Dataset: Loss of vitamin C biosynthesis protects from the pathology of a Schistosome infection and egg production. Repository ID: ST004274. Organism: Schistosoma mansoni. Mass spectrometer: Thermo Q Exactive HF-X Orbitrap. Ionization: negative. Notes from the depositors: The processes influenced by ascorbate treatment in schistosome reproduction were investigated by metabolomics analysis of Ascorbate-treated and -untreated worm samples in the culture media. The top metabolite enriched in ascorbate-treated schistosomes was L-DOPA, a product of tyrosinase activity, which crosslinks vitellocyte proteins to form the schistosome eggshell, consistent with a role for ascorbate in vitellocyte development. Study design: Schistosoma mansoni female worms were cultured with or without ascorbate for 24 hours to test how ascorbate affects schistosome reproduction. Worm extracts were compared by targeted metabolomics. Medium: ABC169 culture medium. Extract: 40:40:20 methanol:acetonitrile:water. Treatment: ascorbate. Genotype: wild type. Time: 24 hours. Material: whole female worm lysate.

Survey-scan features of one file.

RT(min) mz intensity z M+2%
7.87 241.012 1.6e5 - -
7.87 344.093 1.4e5 - -
7.87 309.109 1.4e5 - -
7.87 228.049 1.3e5 - -
7.87 969.186 1.3e5 - -
7.87 174.955 1.2e5 - -
7.87 488.162 1.2e5 - -
7.87 155.038 1.2e5 - -
7.87 350.049 1.2e5 - -
7.89 168.028 6.5e5 - -
7.89 315.081 2.4e5 - -
7.89 147.043 1.2e5 - -
7.91 195.051 1.8e6 1 -
7.91 225.412 2.2e5 - -
7.91 448.169 2.1e5 - -
7.91 255.230 2.0e5 - -
7.91 362.996 1.9e5 - -
7.91 521.132 1.8e5 - -
7.91 225.099 1.8e5 - -
7.91 184.061 1.3e5 - -
7.91 318.077 1.3e5 - -
7.91 429.115 1.2e5 - -
7.91 260.036 1.1e5 - -
7.91 203.056 1.0e5 - -
7.93 299.025 1.8e5 - -
7.93 383.084 1.7e5 - -
7.93 543.114 1.3e5 - -
7.95 126.019 2.0e5 - -
7.97 215.052 8.4e5 - -
7.97 89.044 5.7e5 - -
7.97 396.101 4.9e5 - -
7.97 391.147 3.3e5 - -
7.97 72.009 2.9e5 - -
7.97 390.081 2.6e5 - -
7.97 140.012 2.0e5 - -
7.97 214.107 2.0e5 - -
7.97 296.052 1.8e5 - -
7.97 244.041 1.8e5 - -
7.97 451.086 1.5e5 - -
7.97 186.038 1.1e5 - -
7.97 170.057 1.1e5 - -
7.97 385.089 1.0e5 - -
7.97 196.065 9.4e4 - -
7.99 175.030 3.5e5 - -
7.99 105.039 2.8e5 - -
7.99 232.925 1.8e5 - -
7.99 104.015 1.4e5 - -
7.99 236.031 1.3e5 - -
7.99 137.044 1.3e5 - -
7.99 213.990 1.2e5 - -
8.01 175.028 4.6e5 - -
8.01 126.017 3.9e5 - -
8.01 104.055 1.9e5 - -
8.01 556.165 1.3e5 - -
8.01 371.056 1.1e5 - -
8.01 170.046 1.0e5 - -
8.02 181.090 1.4e6 - -
8.02 115.004 1.1e6 - -
8.02 249.055 1.1e6 - -
8.02 181.041 8.3e5 - -
8.02 175.068 8.2e5 - -
8.02 171.078 2.5e5 - -
8.02 179.038 2.4e5 - -
8.02 181.054 2.1e5 - -
8.02 175.033 1.3e5 - -
8.02 175.042 1.1e5 - -
8.04 180.037 2.2e6 - -
8.04 119.017 1.8e6 - -
8.04 181.000 1.4e6 - -
8.04 183.049 1.3e6 - -
8.04 174.017 1.2e6 - -
8.04 181.051 3.6e5 - -
8.04 227.202 3.4e5 - -
8.04 373.072 2.5e5 - -
8.04 118.041 2.3e5 - -
8.04 257.240 2.1e5 - -
8.04 174.088 1.9e5 - -
8.04 112.988 1.5e5 - -
8.04 102.064 1.3e5 - -
8.04 314.083 1.3e5 - -
8.04 129.092 1.2e5 - -
8.04 242.967 1.2e5 - -
8.04 144.975 1.1e5 - -
8.06 357.077 2.7e6 1 -
8.06 78.959 2.7e6 - -
8.06 363.097 2.3e6 - -
8.06 359.043 1.2e6 1 -
8.06 181.050 1.1e6 - -
8.06 364.067 1.0e6 - -
8.06 370.087 8.4e5 - -
8.06 181.040 8.2e5 - -
8.06 351.057 7.7e5 1 -
8.06 181.089 5.7e5 - -
8.06 259.022 3.5e5 - -
8.06 104.037 3.5e5 - -
8.06 370.080 3.3e5 - -
8.06 358.047 3.3e5 - -
8.06 428.059 3.2e5 - -
8.06 528.108 3.1e5 - -
8.06 181.030 3.0e5 - -
